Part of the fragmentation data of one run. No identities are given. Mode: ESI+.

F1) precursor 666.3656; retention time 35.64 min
ms2 <- data.frame(mz = c(159.0800, 213.1628, 215.1429, 223.0515, 243.1736, 271.2053, 279.1142, 335.1765, 433.1531, 453.1219, 509.1849, 565.2471, 621.3099),
  intensity = c(1, 1, 3, 4, 2, 7, 8, 10, 7, 9, 40, 13, 100))

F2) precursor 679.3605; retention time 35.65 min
ms2 <- data.frame(mz = c(195.0288, 238.2797, 253.0016, 321.8417, 335.1609, 349.0698, 359.0505, 399.4465, 406.0137, 433.3677, 455.2638, 479.7334, 483.3708, 492.5440, 493.7187, 507.2711, 559.2129, 561.2277, 564.4703, 587.2336, 594.1957, 606.3491, 615.4737, 619.3337, 623.5256, 661.4550, 662.5226, 663.1763),
  intensity = c(13, 19, 12, 15, 12, 5, 9, 16, 15, 14, 13, 6, 7, 7, 17, 13, 27, 23, 7, 18, 9, 32, 20, 23, 22, 67, 100, 13))

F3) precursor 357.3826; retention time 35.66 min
ms2 <- data.frame(mz = c(113.0702, 115.0015, 128.9202, 133.0535, 136.8705, 147.0051, 157.0129, 160.9647, 165.0733, 189.1027, 191.0786, 193.0811, 197.1141, 225.0135, 227.1163, 245.1244, 247.2514, 266.1777, 267.0799, 267.9889, 269.0160, 272.3256, 283.2274, 284.9242, 295.0077, 297.2822, 339.0489, 340.1073),
  intensity = c(14, 34, 16, 13, 8, 5, 21, 6, 5, 12, 10, 6, 7, 8, 24, 100, 5, 15, 6, 9, 5, 4, 23, 5, 4, 8, 7, 7))

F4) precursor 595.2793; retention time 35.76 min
ms2 <- data.frame(mz = c(239.2695, 296.1158, 313.3179, 321.8802, 340.2816, 351.0620, 363.1785, 364.2752, 370.9357, 422.2225, 453.2773, 455.0587, 490.5667, 499.5839, 505.4920, 523.3618, 531.0384, 531.7083, 534.3955, 535.5201, 539.1102, 542.2249, 549.5065, 575.5272, 576.4250, 577.4688, 578.3223, 580.8951),
  intensity = c(14, 9, 11, 13, 7, 7, 19, 10, 8, 8, 8, 8, 8, 9, 17, 46, 7, 11, 8, 14, 100, 7, 11, 11, 20, 50, 25, 15))

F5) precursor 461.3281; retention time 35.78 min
ms2 <- data.frame(mz = c(170.0523, 178.9768, 190.9991, 206.0680, 208.0524, 220.0607, 266.2523, 322.2921, 323.2512, 360.2367, 378.2558, 408.3720, 425.4398, 443.3393, 444.2999, 445.3489),
  intensity = c(2, 1, 1, 5, 7, 1, 2, 33, 1, 9, 23, 2, 1, 72, 100, 8))

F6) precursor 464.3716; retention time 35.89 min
ms2 <- data.frame(mz = c(142.0227, 170.0962, 171.1383, 181.0588, 182.0623, 184.1114, 185.1162, 193.0589, 194.0622, 208.0698, 209.0732, 210.0853, 211.0892, 222.0856, 223.0886, 236.0819, 322.3101, 323.3133, 332.3124, 353.2610, 362.2401, 363.2453, 380.2527, 381.2557, 409.3287, 419.3087, 446.3188, 447.3026),
  intensity = c(5, 3, 2, 10, 6, 5, 3, 6, 3, 21, 15, 10, 7, 6, 3, 2, 18, 53, 3, 3, 5, 17, 24, 100, 5, 5, 52, 81))

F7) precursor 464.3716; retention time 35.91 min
ms2 <- data.frame(mz = c(127.0640, 170.0932, 171.1537, 193.1473, 207.9868, 209.1004, 210.0779, 211.0509, 222.0545, 223.0540, 322.2928, 323.2945, 324.3587, 362.2467, 363.4141, 380.2801, 381.2935, 404.3922, 408.7477, 409.4448, 419.2884, 420.2191, 422.4528, 445.5070, 446.3212, 447.3284, 448.4095, 464.3730),
  intensity = c(1, 1, 2, 1, 3, 2, 5, 5, 1, 1, 9, 22, 3, 4, 7, 7, 21, 1, 1, 4, 81, 2, 1, 5, 83, 100, 10, 26))

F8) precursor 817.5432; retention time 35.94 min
ms2 <- data.frame(mz = c(128.9573, 130.0765, 158.8567, 163.1114, 179.7858, 184.0732, 219.1739, 233.8369, 265.2972, 269.3115, 341.3045, 342.3057, 347.3551, 596.2111, 675.4500, 720.9379, 773.1752, 798.6597),
  intensity = c(2, 2, 2, 24, 2, 12, 100, 2, 3, 2, 5, 5, 2, 2, 2, 2, 2, 3))

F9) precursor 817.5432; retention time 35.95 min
ms2 <- data.frame(mz = c(219.1682, 538.2883, 576.2264, 603.3931, 611.3680, 630.8297, 632.2943, 633.3278, 658.5938, 676.5493, 687.8311, 688.4637, 715.6458, 730.4973, 738.6683, 756.5577, 761.3811, 774.5825, 781.5840, 799.6157, 800.6405),
  intensity = c(8, 2, 66, 1, 2, 2, 100, 1, 2, 5, 2, 13, 1, 2, 1, 1, 1, 4, 4, 19, 1))

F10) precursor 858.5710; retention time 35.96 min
ms2 <- data.frame(mz = c(95.0861, 110.0211, 120.9660, 124.9998, 131.0872, 144.1096, 163.9601, 184.0731, 185.2184, 207.9977, 212.9891, 319.1459, 337.2671, 443.2487, 487.2265, 509.1630, 566.8393, 588.1756, 639.0278, 642.6977, 651.5327, 673.5157, 691.5247, 771.4905),
  intensity = c(2, 4, 19, 1, 2, 1, 1, 70, 1, 100, 1, 1, 1, 3, 2, 1, 1, 1, 1, 1, 16, 35, 1, 5))

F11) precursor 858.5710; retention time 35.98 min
ms2 <- data.frame(mz = c(184.0139, 207.9248, 402.2339, 500.1850, 524.3358, 574.3636, 623.7762, 648.5371, 651.5968, 662.5262, 673.5603, 674.5519, 678.4862, 691.5463, 702.5731, 717.6771, 728.6492, 760.6378, 771.5364, 795.5052, 800.1215, 808.6115, 814.6951, 815.4523, 822.5463, 824.0256, 840.5688, 841.6150),
  intensity = c(3, 12, 1, 2, 1, 2, 1, 3, 17, 3, 100, 2, 2, 3, 2, 3, 1, 11, 55, 1, 1, 1, 1, 3, 3, 2, 23, 2))

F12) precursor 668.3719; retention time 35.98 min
ms2 <- data.frame(mz = c(147.1164, 215.1424, 216.1465, 223.0513, 224.0548, 225.0567, 244.9972, 271.2056, 272.2079, 273.2126, 279.1140, 280.1177, 281.1198, 336.1804, 337.1829, 398.0625, 433.1528, 434.1570, 435.1591, 453.1212, 454.1248, 455.1280, 509.1844, 510.1876, 511.1904, 567.2516, 622.3132, 623.3152),
  intensity = c(5, 4, 5, 17, 13, 4, 4, 6, 8, 4, 12, 14, 7, 3, 3, 3, 8, 21, 19, 3, 16, 17, 5, 21, 34, 3, 15, 100))

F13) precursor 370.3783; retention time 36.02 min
ms2 <- data.frame(mz = c(106.0611, 116.1189, 147.1277, 187.0397, 192.1949, 195.8286, 198.0979, 211.1258, 227.1008, 267.1619, 280.1047, 280.9187, 282.0095, 284.9275, 295.0656, 297.9819, 300.2108, 302.8808, 309.2949, 310.2352, 312.2768, 314.3627, 325.3271, 327.2399, 328.0346, 336.2387, 353.3390, 370.3838),
  intensity = c(28, 12, 19, 40, 14, 10, 11, 11, 10, 13, 15, 22, 50, 23, 14, 13, 16, 16, 27, 10, 18, 13, 100, 27, 93, 14, 77, 66))

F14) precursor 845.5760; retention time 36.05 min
ms2 <- data.frame(mz = c(93.9042, 98.0222, 126.0459, 147.9268, 163.1115, 168.9118, 184.0729, 187.1459, 196.0069, 219.1739, 274.9546, 293.3607, 344.8993, 400.0298, 605.8070, 662.4766, 704.4937, 721.5001),
  intensity = c(3, 3, 3, 3, 17, 3, 17, 3, 3, 100, 4, 3, 4, 3, 3, 19, 15, 8))

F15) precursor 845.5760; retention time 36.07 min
ms2 <- data.frame(mz = c(202.9866, 219.1888, 538.5153, 546.4285, 561.2709, 576.2106, 579.4840, 632.2871, 646.5635, 660.6089, 688.4312, 704.6073, 705.5266, 708.5057, 721.5461, 731.4557, 747.5450, 760.2849, 784.4291, 785.5908, 786.5139, 801.4373, 802.4995, 803.3320, 809.5520, 817.4915, 827.5526, 828.4856),
  intensity = c(4, 19, 4, 4, 7, 97, 5, 79, 5, 10, 7, 24, 6, 4, 12, 5, 4, 7, 9, 11, 100, 9, 62, 6, 17, 6, 95, 5))

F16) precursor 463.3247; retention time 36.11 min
ms2 <- data.frame(mz = c(170.0288, 181.0785, 184.1308, 193.0787, 207.0260, 208.0455, 209.1468, 209.9953, 222.0700, 253.2963, 266.2291, 322.2638, 323.2455, 324.3340, 361.2066, 362.2115, 378.0741, 379.2295, 380.1980, 408.3045, 409.3062, 444.3480, 445.2901, 446.2765, 447.3051),
  intensity = c(2, 1, 1, 2, 1, 5, 1, 5, 2, 1, 2, 31, 10, 2, 2, 7, 2, 6, 20, 2, 1, 18, 100, 92, 5))

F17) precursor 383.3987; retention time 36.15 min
ms2 <- data.frame(mz = c(107.1131, 110.1105, 113.0675, 133.1302, 145.1349, 163.1089, 222.0906, 226.1130, 235.1322, 247.2088, 253.1844, 257.1207, 261.2270, 265.2319, 271.2603, 294.9390, 298.1478, 301.2551, 311.3023, 325.2273, 326.2657, 327.2325, 337.2637, 338.3311, 339.2443, 355.2473, 365.3659, 366.2027),
  intensity = c(4, 4, 4, 4, 4, 4, 5, 5, 4, 5, 8, 5, 4, 4, 4, 8, 5, 5, 20, 13, 6, 9, 6, 13, 8, 6, 100, 8))

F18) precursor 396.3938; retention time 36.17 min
ms2 <- data.frame(mz = c(97.1011, 101.0594, 109.1014, 122.8648, 128.9534, 141.0701, 143.0841, 159.0797, 175.0151, 223.0514, 234.8373, 241.0619, 290.8167, 296.1794, 302.1981, 369.8571, 373.3103),
  intensity = c(4, 4, 7, 3, 19, 4, 5, 10, 7, 100, 3, 37, 3, 3, 3, 3, 3))

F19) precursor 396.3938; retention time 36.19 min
ms2 <- data.frame(mz = c(157.1018, 207.2284, 223.0672, 307.1940, 310.9036, 312.0992, 341.4170, 352.2058, 353.3363, 354.3014, 355.0724, 356.3053, 372.0543, 378.2743, 379.4556, 381.1854),
  intensity = c(23, 4, 100, 13, 32, 29, 12, 9, 12, 29, 17, 9, 15, 48, 18, 15))

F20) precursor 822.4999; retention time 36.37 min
ms2 <- data.frame(mz = c(93.0704, 95.0854, 107.0851, 124.9994, 131.0854, 146.9819, 164.0083, 184.0730, 185.0769, 193.8567, 219.1738, 224.2287, 241.1574, 294.3153, 305.1291, 341.3048, 343.1624, 384.2491, 386.1679, 431.2426, 604.3340, 639.4927, 663.4940, 681.5062, 699.5151, 763.4821, 779.4919, 822.5010),
  intensity = c(1, 1, 1, 1, 1, 1, 1, 32, 1, 1, 9, 1, 1, 2, 1, 3, 2, 2, 56, 4, 47, 10, 6, 11, 1, 1, 1, 100))

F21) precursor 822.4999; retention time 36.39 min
ms2 <- data.frame(mz = c(184.0324, 341.2519, 386.1424, 387.1968, 392.3157, 431.3858, 554.3433, 556.2894, 604.3969, 605.3700, 637.5815, 638.5476, 639.6163, 663.6586, 681.5055, 699.4567, 706.6890, 735.4601, 761.5613, 762.5309, 763.5564, 778.8920, 779.6189, 781.9366, 786.5966, 804.5864),
  intensity = c(2, 1, 34, 1, 4, 5, 3, 1, 100, 1, 1, 1, 2, 1, 16, 3, 3, 1, 2, 1, 17, 4, 10, 1, 6, 33))

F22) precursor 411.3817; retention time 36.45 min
ms2 <- data.frame(mz = c(109.1300, 127.1076, 151.1651, 153.0986, 159.1086, 165.1053, 191.1083, 195.1766, 209.1169, 217.1223, 220.1985, 222.8697, 239.2863, 253.9234, 298.2321, 307.0968, 321.3656, 323.1750, 326.2568, 329.3049, 342.2806, 351.2547, 355.2395, 368.0333, 369.0844, 369.8023, 393.2647, 394.3018),
  intensity = c(59, 33, 6, 6, 9, 5, 13, 22, 15, 17, 6, 6, 6, 14, 8, 10, 15, 6, 16, 44, 6, 18, 10, 7, 37, 6, 100, 16))

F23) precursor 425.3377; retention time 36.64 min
ms2 <- data.frame(mz = c(281.2721, 293.1331, 307.1287, 312.2866, 313.2241, 327.2808, 337.2697, 340.2372, 341.0285, 343.2585, 352.0995, 353.3184, 355.3059, 365.3028, 368.2584, 369.2694, 370.4062, 379.1888, 380.2307, 380.8920, 383.3033, 389.3560, 391.4828, 393.1983, 406.4616, 407.3158, 408.2355, 417.2309),
  intensity = c(6, 6, 8, 7, 17, 5, 6, 6, 10, 12, 8, 15, 6, 12, 31, 100, 6, 7, 19, 6, 14, 17, 7, 6, 5, 99, 19, 8))

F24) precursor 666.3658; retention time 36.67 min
ms2 <- data.frame(mz = c(213.1636, 215.1426, 223.0515, 241.1943, 243.1740, 271.2051, 279.1141, 335.1763, 433.1530, 453.1218, 509.1848, 565.2466, 621.3098),
  intensity = c(1, 3, 5, 1, 1, 7, 10, 11, 6, 8, 41, 13, 100))

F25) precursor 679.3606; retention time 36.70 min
ms2 <- data.frame(mz = c(181.0557, 310.3299, 313.3300, 339.2283, 339.9560, 366.9294, 369.3650, 373.2071, 405.2242, 459.4513, 467.2494, 475.4696, 479.3241, 505.4056, 507.4708, 532.3898, 534.1882, 559.3798, 581.3913, 593.8369, 599.4690, 619.6279, 635.1913, 636.5616, 643.3123, 649.4802, 661.6603, 662.6311),
  intensity = c(32, 47, 23, 20, 18, 25, 22, 26, 38, 26, 25, 24, 23, 22, 37, 20, 23, 27, 48, 68, 20, 22, 33, 28, 35, 22, 100, 63))

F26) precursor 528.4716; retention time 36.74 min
ms2 <- data.frame(mz = c(247.1894, 267.1051, 290.9073, 297.2032, 366.4336, 381.3061, 387.2406, 423.3872, 436.4552, 440.1552, 443.6660, 446.3460, 447.5382, 456.4724, 465.3365, 469.2505, 470.4727, 480.1439, 482.7822, 483.5101, 485.5645, 490.3817, 493.4171, 509.4482, 510.3387, 511.4311, 512.5385, 519.4733),
  intensity = c(5, 6, 7, 8, 5, 11, 8, 36, 5, 8, 10, 6, 5, 14, 21, 5, 21, 6, 9, 30, 8, 8, 9, 5, 34, 100, 7, 6))

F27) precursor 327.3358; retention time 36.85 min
ms2 <- data.frame(mz = c(99.1117, 101.0451, 109.0096, 123.0909, 132.9722, 155.0679, 175.0213, 177.1817, 191.1236, 197.1193, 213.1293, 220.9622, 223.0902, 231.0979, 250.9105, 253.0496, 255.2581, 263.2239, 267.1716, 271.2620, 281.2593, 282.0686, 283.0562, 285.1730, 291.1875, 293.2897, 309.2596, 310.3372),
  intensity = c(4, 2, 3, 3, 2, 2, 12, 4, 3, 9, 3, 3, 2, 3, 100, 2, 4, 4, 7, 3, 34, 5, 3, 6, 4, 2, 28, 12))

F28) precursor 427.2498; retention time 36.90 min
ms2 <- data.frame(mz = c(111.0435, 128.9683, 141.1211, 164.9920, 178.9086, 194.8982, 246.9780, 261.0190, 262.1739, 263.0601, 269.1274, 269.9315, 277.0310, 279.1438, 287.2284, 315.1978, 329.1118, 343.2118, 345.1626, 347.2707, 353.3538, 369.3730, 381.3196, 382.2883, 391.2729, 409.4152, 410.3868, 411.1430),
  intensity = c(4, 15, 2, 3, 33, 4, 49, 56, 1, 3, 100, 1, 2, 3, 25, 3, 61, 3, 2, 2, 1, 1, 1, 1, 1, 5, 2, 2))

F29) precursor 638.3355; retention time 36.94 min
ms2 <- data.frame(mz = c(106.8446, 116.1401, 138.8425, 138.9845, 233.1536, 270.0087, 283.2598, 375.1137, 376.1195, 393.0852, 394.0924, 431.1766, 432.1799, 525.1794, 526.1828, 571.0333, 577.4201, 581.2409, 582.2457, 622.1124, 629.5397),
  intensity = c(7, 4, 5, 4, 6, 6, 6, 7, 8, 14, 7, 35, 54, 14, 33, 5, 5, 15, 100, 4, 4))

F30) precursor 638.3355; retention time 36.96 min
ms2 <- data.frame(mz = c(309.1122, 311.2924, 415.9370, 422.1110, 423.1413, 431.2567, 432.2966, 486.2430, 519.3489, 525.2640, 526.2836, 533.8411, 539.8272, 548.5892, 551.3806, 554.2091, 564.4395, 581.5901, 582.3204, 583.0104, 610.8386, 620.4644, 621.5907),
  intensity = c(1, 2, 2, 2, 5, 7, 3, 3, 4, 8, 7, 4, 2, 2, 3, 2, 5, 26, 100, 3, 1, 15, 7))

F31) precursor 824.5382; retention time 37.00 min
ms2 <- data.frame(mz = c(184.0617, 341.3196, 371.2915, 387.2834, 392.4250, 433.3258, 572.3965, 590.4376, 605.3684, 606.3988, 639.6091, 646.4323, 665.6976, 683.6136, 687.6310, 701.4698, 726.5402, 737.5133, 739.4813, 748.5116, 763.6171, 765.6096, 766.5964, 767.5736, 768.5244, 781.5851, 788.5653, 806.6125),
  intensity = c(4, 4, 3, 4, 3, 7, 2, 4, 5, 8, 10, 3, 7, 16, 4, 3, 6, 10, 7, 29, 3, 24, 3, 3, 6, 6, 20, 100))

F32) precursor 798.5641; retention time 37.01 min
ms2 <- data.frame(mz = c(95.0853, 106.8438, 115.1551, 146.9814, 151.0134, 184.0729, 185.0765, 186.2120, 204.7611, 334.1823, 335.2358, 360.9188, 438.0312, 575.5050, 615.4947, 636.2477, 660.7111, 704.6450, 746.6555, 757.6853),
  intensity = c(4, 3, 2, 37, 3, 97, 3, 2, 2, 2, 2, 3, 3, 5, 100, 3, 3, 2, 2, 2))

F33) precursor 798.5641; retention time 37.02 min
ms2 <- data.frame(mz = c(183.9860, 544.3442, 591.8492, 615.6017, 657.6147, 660.2281, 700.5265, 711.4275, 739.5046, 740.5498, 742.5654, 780.6689),
  intensity = c(1, 5, 2, 19, 3, 1, 1, 2, 100, 2, 2, 7))

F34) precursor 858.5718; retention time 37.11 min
ms2 <- data.frame(mz = c(207.8693, 402.2667, 509.1597, 529.3245, 531.1888, 537.0190, 548.6076, 549.3346, 578.4092, 602.9434, 637.3236, 651.5825, 673.5107, 674.1488, 691.4565, 717.5593, 718.6869, 735.5453, 760.4669, 770.8484, 771.4677, 773.4863, 798.5347, 799.4971, 800.4839, 815.5697, 822.5956, 840.4221),
  intensity = c(13, 2, 29, 2, 9, 2, 1, 3, 1, 2, 2, 22, 100, 3, 6, 3, 7, 3, 34, 2, 69, 3, 4, 16, 3, 4, 2, 5))

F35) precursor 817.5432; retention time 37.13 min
ms2 <- data.frame(mz = c(361.1835, 431.3178, 457.2600, 481.2312, 497.5198, 541.7638, 544.2177, 551.4106, 598.3138, 632.6735, 642.8455, 667.3240, 673.7928, 676.6283, 693.5446, 712.4238, 718.8293, 719.5527, 728.6078, 729.5259, 734.2998, 737.6036, 757.8055, 758.4606, 761.4404, 763.2461, 773.5669, 799.5940),
  intensity = c(5, 3, 100, 57, 4, 6, 3, 19, 9, 7, 5, 10, 7, 22, 3, 9, 6, 26, 12, 7, 6, 7, 5, 10, 12, 13, 7, 53))

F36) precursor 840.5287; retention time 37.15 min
ms2 <- data.frame(mz = c(310.3704, 341.3225, 447.3919, 465.2866, 482.3571, 485.2702, 498.3252, 500.3832, 526.4595, 588.3989, 606.3679, 607.2737, 620.3922, 622.3677, 633.3873, 655.6445, 663.5546, 681.4678, 699.5226, 742.5510, 753.5266, 761.5911, 779.5046, 781.4358, 784.3932, 797.4366, 804.5721, 822.5021),
  intensity = c(4, 22, 4, 4, 6, 3, 3, 5, 6, 14, 61, 3, 5, 8, 5, 6, 10, 20, 24, 7, 4, 4, 13, 4, 3, 7, 14, 100))

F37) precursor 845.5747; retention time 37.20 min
ms2 <- data.frame(mz = c(163.1114, 179.1074, 184.0729, 190.9342, 219.1738, 227.8235, 242.7468, 245.7192, 346.1740, 364.1856, 470.2286, 530.0699, 624.5872, 662.4848, 704.4933, 714.9241, 815.1061),
  intensity = c(39, 3, 10, 2, 100, 2, 2, 2, 6, 18, 11, 2, 2, 15, 3, 2, 2))

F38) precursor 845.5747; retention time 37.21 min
ms2 <- data.frame(mz = c(219.1813, 470.2639, 526.3372, 560.3740, 576.2446, 632.4127, 660.6627, 662.5203, 688.3695, 689.4872, 744.5256, 745.4924, 747.3879, 786.3842, 802.6334, 827.0776, 827.7029),
  intensity = c(9, 12, 13, 1, 4, 32, 2, 1, 100, 1, 5, 3, 1, 12, 3, 1, 6))

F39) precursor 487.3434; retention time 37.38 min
ms2 <- data.frame(mz = c(170.0843, 179.0348, 206.0173, 207.9316, 220.0826, 232.9924, 292.2312, 348.2770, 349.2730, 386.2308, 404.2412, 405.2678, 431.2142, 434.3451, 441.2539, 442.3595, 451.2903, 469.3152, 470.2775, 471.2554, 471.9093),
  intensity = c(2, 1, 5, 6, 1, 2, 3, 33, 4, 9, 22, 2, 3, 2, 1, 1, 1, 77, 100, 18, 2))

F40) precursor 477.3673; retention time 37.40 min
ms2 <- data.frame(mz = c(210.9271, 235.1383, 255.1416, 265.0932, 293.2047, 295.2206, 331.1108, 349.1580, 363.1625, 364.9878, 393.1063, 395.1964, 403.3624, 405.3001, 414.4257, 417.2313, 419.2378, 421.4054, 432.4213, 434.5168, 441.4647, 442.3639, 449.6696, 459.3745, 460.3482, 461.9280, 469.2656, 477.3669),
  intensity = c(2, 3, 2, 3, 2, 2, 6, 1, 2, 3, 2, 2, 4, 10, 1, 7, 2, 8, 3, 3, 2, 4, 3, 37, 21, 3, 2, 100))

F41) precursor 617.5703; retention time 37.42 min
ms2 <- data.frame(mz = c(219.0944, 227.1072, 265.1144, 311.1508, 355.3387, 413.4195, 455.5215, 456.8594, 488.1730, 509.3263, 516.8489, 531.2394, 559.1279, 561.1888, 599.4840, 600.8475, 612.8973),
  intensity = c(9, 16, 36, 7, 39, 37, 19, 54, 28, 76, 30, 100, 36, 29, 87, 27, 40))

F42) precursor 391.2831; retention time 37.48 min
ms2 <- data.frame(mz = c(147.0493, 148.9813, 166.9230, 178.0723, 183.1939, 195.0644, 217.2627, 229.0272, 233.1024, 251.2057, 259.9541, 261.1653, 277.2529, 279.1127, 295.2706, 307.2660, 317.2371, 327.2795, 328.2106, 330.9557, 345.1880, 347.1839, 349.2045, 355.3683, 362.3971, 363.3352, 373.3249, 374.3418),
  intensity = c(1, 73, 24, 1, 2, 2, 2, 2, 2, 1, 2, 18, 2, 100, 3, 2, 1, 1, 3, 1, 1, 1, 1, 7, 1, 2, 19, 2))

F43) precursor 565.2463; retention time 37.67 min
ms2 <- data.frame(mz = c(307.0307, 320.9685, 363.1441, 373.1385, 377.0880, 397.0565, 453.1149, 509.1811, 510.2475, 535.2434, 547.4656),
  intensity = c(2, 1, 5, 1, 2, 3, 5, 100, 2, 11, 2))

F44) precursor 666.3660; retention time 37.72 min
ms2 <- data.frame(mz = c(117.0097, 215.1412, 223.0521, 271.2050, 279.1139, 312.0260, 335.1770, 363.1770, 377.0926, 391.2730, 433.1526, 453.1219, 459.9872, 509.1847, 535.2341, 565.2460, 591.2966, 602.6594, 621.3094, 653.5231),
  intensity = c(4, 2, 3, 5, 6, 1, 6, 1, 1, 1, 5, 6, 1, 32, 2, 19, 2, 1, 100, 1))

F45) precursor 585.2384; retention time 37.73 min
ms2 <- data.frame(mz = c(211.0989, 339.9586, 566.2808, 568.1387),
  intensity = c(23, 16, 2, 100))

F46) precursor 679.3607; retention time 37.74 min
ms2 <- data.frame(mz = c(219.1071, 227.1465, 341.2155, 354.1085, 359.1765, 373.3049, 392.2253, 433.3721, 453.4815, 475.5178, 479.5240, 505.5351, 533.4097, 555.3578, 559.2719, 560.3558, 590.2593, 591.4242, 594.2230, 598.7574, 616.0304, 618.5381, 625.4340, 634.3950, 652.1038, 660.6040, 661.5272, 662.5467),
  intensity = c(9, 8, 8, 7, 10, 8, 8, 7, 10, 11, 10, 12, 8, 7, 8, 6, 12, 7, 14, 6, 8, 6, 7, 20, 12, 9, 57, 100))

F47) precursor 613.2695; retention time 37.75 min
ms2 <- data.frame(mz = c(213.1137, 328.9753, 350.1040, 361.4264, 594.6151),
  intensity = c(86, 19, 100, 99, 78))

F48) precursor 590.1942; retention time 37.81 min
ms2 <- data.frame(mz = c(91.1058, 198.9854, 286.7687, 291.2310, 298.8715, 590.1943),
  intensity = c(4, 5, 4, 5, 5, 100))

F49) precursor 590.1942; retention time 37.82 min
ms2 <- data.frame(mz = c(251.1872, 305.3810, 313.1071, 327.3440, 335.3712, 425.2153, 460.2597, 461.4857, 483.3258, 485.3842, 502.5054, 504.7764, 508.0760, 509.4013, 515.3827, 518.5491, 526.3728, 527.2841, 531.2649, 539.5493, 543.4397, 546.9638, 553.5433, 554.5173, 571.5168, 572.4459, 573.4510, 581.0292),
  intensity = c(12, 9, 8, 9, 11, 9, 14, 7, 8, 8, 11, 12, 11, 12, 19, 9, 8, 17, 7, 7, 8, 16, 22, 8, 100, 57, 43, 19))

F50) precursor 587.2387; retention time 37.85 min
ms2 <- data.frame(mz = c(211.1455, 212.1561, 213.1718, 339.9250, 341.0336, 341.9720, 527.5042, 567.7968, 568.7128, 569.5074, 570.2321),
  intensity = c(14, 4, 4, 3, 2, 11, 2, 2, 6, 31, 100))

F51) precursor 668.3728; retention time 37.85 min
ms2 <- data.frame(mz = c(97.0613, 117.0094, 187.8787, 191.1530, 201.1083, 201.2063, 223.0515, 224.0544, 264.2661, 279.1149, 309.3607, 367.2405, 434.1533, 435.1599, 454.1242, 455.1298, 480.1269, 482.5550, 510.1869, 511.1897, 524.1316, 546.0248, 622.3187, 623.3148),
  intensity = c(5, 16, 4, 5, 5, 6, 16, 14, 9, 8, 6, 6, 13, 10, 10, 11, 5, 4, 21, 20, 4, 5, 11, 100))

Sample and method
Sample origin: Mus musculus
Mass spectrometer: LTQ Orbitrap Velos
Sample: material: brain cortex; extract: MPLEx chloroform/methanol, lipid phase; time: 1 days; treatment: mock (PBS); strain: C57BL/6J; method: LC-MS/MS lipidomics, positive mode, C18 150 mm
Project: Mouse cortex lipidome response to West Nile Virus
